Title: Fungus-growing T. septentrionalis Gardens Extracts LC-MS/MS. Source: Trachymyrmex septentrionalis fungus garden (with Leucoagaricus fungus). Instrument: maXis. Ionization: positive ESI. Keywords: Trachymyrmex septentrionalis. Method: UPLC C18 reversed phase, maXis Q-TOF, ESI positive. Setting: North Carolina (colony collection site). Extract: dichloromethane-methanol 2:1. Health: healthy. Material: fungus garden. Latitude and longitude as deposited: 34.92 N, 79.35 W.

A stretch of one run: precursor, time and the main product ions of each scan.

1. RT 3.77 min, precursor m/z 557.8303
523.2637 : 25, 463.2409 : 15, 462.2104 : 16, 432.7784 : 17, 406.9792 : 18, 395.2546 : 16, 391.1910 : 23, 365.1460 : 16, 310.1726 : 22, 305.1489 : 20, 283.1742 : 18, 281.0924 : 19, 277.0941 : 16, 243.1241 : 19, 238.9450 : 19, 221.1551 : 18, 221.1309 : 31, 219.0045 : 18, 210.1104 : 20, 199.0958 : 16, 188.1019 : 35, 178.1124 : 21, 177.1101 : 63, 175.0916 : 30, 174.8702 : 20, 144.0715 : 50, 133.0822 : 100, 117.9956 : 29

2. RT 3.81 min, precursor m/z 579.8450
551.2901 : 13, 530.3313 : 18, 525.3169 : 15, 525.2867 : 12, 507.0720 : 16, 496.9818 : 13, 478.0239 : 19, 467.0694 : 11, 464.2588 : 17, 401.0161 : 16, 393.2049 : 21, 391.1909 : 19, 350.8972 : 13, 349.1953 : 18, 347.9097 : 18, 338.7018 : 24, 332.9088 : 16, 327.9665 : 15, 300.9866 : 20, 289.1328 : 15, 284.1113 : 18, 265.1693 : 18, 184.8235 : 25, 177.1118 : 49, 166.0895 : 30, 134.0890 : 12, 133.0851 : 100

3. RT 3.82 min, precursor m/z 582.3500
558.0288 : 35, 536.9409 : 11, 528.9724 : 13, 523.9951 : 16, 519.9857 : 9, 516.4757 : 12, 459.0275 : 9, 450.7517 : 12, 435.2279 : 9, 399.2404 : 10, 375.9267 : 13, 357.0253 : 10, 354.9763 : 9, 298.9781 : 9, 296.8212 : 10, 283.1664 : 12, 265.1788 : 14, 239.0718 : 14, 220.9339 : 12, 178.1125 : 16, 177.1068 : 28, 155.0993 : 14, 144.0707 : 21, 133.0854 : 100, 131.0666 : 11, 124.0829 : 23, 102.0691 : 21, 100.9513 : 12

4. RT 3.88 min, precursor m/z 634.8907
618.4017 : 12, 597.4185 : 11, 563.2317 : 8, 555.0678 : 7, 553.0476 : 14, 535.8146 : 16, 518.0552 : 11, 513.0411 : 9, 499.9870 : 8, 470.9554 : 22, 434.0626 : 9, 430.2602 : 18, 378.9646 : 14, 372.9054 : 11, 367.1936 : 11, 321.0521 : 12, 289.0762 : 16, 275.0706 : 17, 231.0546 : 14, 219.1383 : 11, 178.1132 : 16, 177.1083 : 27, 176.1032 : 9, 175.0908 : 10, 160.1024 : 13, 160.0021 : 12, 133.0851 : 100, 131.0695 : 20

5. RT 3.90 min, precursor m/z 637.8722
620.1447 : 11, 602.0189 : 100, 582.0139 : 12, 581.9812 : 9, 562.8603 : 21, 554.9532 : 10, 537.9705 : 10, 523.2701 : 18, 476.0012 : 12, 467.1689 : 12, 447.8775 : 15, 437.2426 : 15, 435.2326 : 21, 403.9301 : 15, 402.9897 : 15, 393.9700 : 16, 322.2231 : 10, 287.1530 : 19, 263.8589 : 13, 259.0490 : 11, 229.1267 : 10, 221.1405 : 27, 177.9528 : 13, 177.1145 : 33, 166.0914 : 24, 133.9674 : 12, 133.0866 : 30, 111.0712 : 25

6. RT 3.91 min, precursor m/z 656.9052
622.1823 : 8, 622.0238 : 10, 613.2833 : 8, 611.3176 : 9, 594.8872 : 8, 492.9134 : 7, 474.7733 : 12, 432.7320 : 13, 431.1067 : 14, 396.2297 : 14, 371.2234 : 24, 365.8975 : 10, 320.9359 : 11, 283.1794 : 14, 269.1343 : 10, 221.1340 : 17, 177.1113 : 76, 175.0926 : 10, 166.0817 : 5, 137.1026 : 14, 135.0819 : 21, 134.0878 : 12, 133.0828 : 100, 131.0635 : 15, 124.0792 : 19

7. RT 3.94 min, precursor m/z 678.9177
621.9877 : 9, 602.0228 : 20, 587.1152 : 9, 587.0060 : 8, 584.6740 : 14, 581.1010 : 9, 576.9317 : 10, 576.8444 : 8, 563.3672 : 11, 525.3068 : 12, 486.3241 : 9, 421.7383 : 6, 407.9767 : 11, 406.9293 : 10, 389.1395 : 8, 381.2138 : 9, 377.0018 : 12, 370.0012 : 17, 353.2120 : 14, 337.2090 : 11, 263.1495 : 11, 263.0998 : 7, 232.9369 : 17, 221.1257 : 11, 203.1092 : 11, 199.1156 : 15, 177.1102 : 48, 133.0851 : 100

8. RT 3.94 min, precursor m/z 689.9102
680.0044 : 13, 675.9467 : 12, 657.3740 : 12, 649.0135 : 22, 641.9703 : 10, 639.9851 : 14, 638.9834 : 12, 541.0149 : 10, 534.9038 : 10, 518.7144 : 16, 512.9946 : 13, 508.1042 : 11, 502.9159 : 10, 493.9382 : 14, 399.2538 : 9, 374.7913 : 14, 341.1019 : 12, 297.0083 : 14, 295.7099 : 13, 254.1408 : 20, 232.1271 : 20, 219.1208 : 9, 187.1006 : 14, 178.1073 : 10, 177.1140 : 33, 166.0901 : 24, 134.0861 : 16, 133.0842 : 100

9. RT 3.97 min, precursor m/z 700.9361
697.4378 : 4, 685.9839 : 5, 649.4951 : 5, 645.0375 : 10, 644.0176 : 100, 643.9094 : 11, 629.4773 : 5, 622.0417 : 6, 605.1443 : 5, 598.8312 : 6, 584.0333 : 4, 581.2785 : 6, 570.0085 : 5, 552.7561 : 8, 497.0415 : 4, 488.8394 : 5, 477.9362 : 5, 471.0566 : 9, 442.2763 : 6, 400.0519 : 4, 397.2156 : 8, 375.1390 : 9, 327.2091 : 5, 303.0821 : 7, 177.1132 : 8, 136.9128 : 5, 133.0819 : 34, 117.0916 : 9

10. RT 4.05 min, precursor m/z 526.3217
481.1862 : 18, 465.2055 : 22, 463.2551 : 19, 424.4544 : 17, 399.1811 : 16, 393.2090 : 15, 389.0826 : 14, 385.2458 : 14, 377.1792 : 15, 353.2245 : 18, 344.9768 : 17, 283.1750 : 22, 265.1817 : 20, 239.1440 : 14, 223.0232 : 16, 221.1358 : 17, 190.1129 : 24, 177.1132 : 50, 169.0722 : 14, 150.0917 : 15, 146.0900 : 22, 144.0829 : 37, 142.0860 : 24, 133.0847 : 100, 131.0700 : 29, 124.0810 : 20, 111.0736 : 22, 102.0662 : 34

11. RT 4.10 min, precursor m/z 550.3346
547.3011 : 4, 509.5986 : 5, 476.9773 : 6, 437.2547 : 7, 436.8447 : 6, 428.9803 : 6, 396.2394 : 7, 380.9850 : 6, 362.9996 : 6, 359.2469 : 8, 358.9139 : 9, 309.1863 : 7, 299.9996 : 5, 294.1078 : 8, 285.0388 : 9, 271.0426 : 10, 262.1201 : 7, 222.0950 : 10, 221.1327 : 5, 181.0436 : 9, 177.1131 : 21, 153.0983 : 4, 141.1317 : 7, 134.0854 : 19, 133.0842 : 100, 125.0570 : 9, 113.0622 : 11, 107.0568 : 11

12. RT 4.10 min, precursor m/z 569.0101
555.6500 : 9, 549.3108 : 8, 538.2972 : 9, 507.2464 : 11, 412.9431 : 8, 354.2162 : 8, 341.8663 : 9, 328.1499 : 12, 309.1905 : 20, 283.1667 : 12, 265.0803 : 8, 263.1295 : 11, 221.1341 : 23, 215.9548 : 14, 195.1210 : 9, 179.1233 : 9, 177.1092 : 64, 168.1068 : 13, 166.0904 : 22, 161.0764 : 20, 158.0409 : 10, 149.0990 : 9, 144.0751 : 21, 134.0826 : 12, 133.0843 : 100, 124.0769 : 15, 115.0822 : 10, 102.0688 : 17
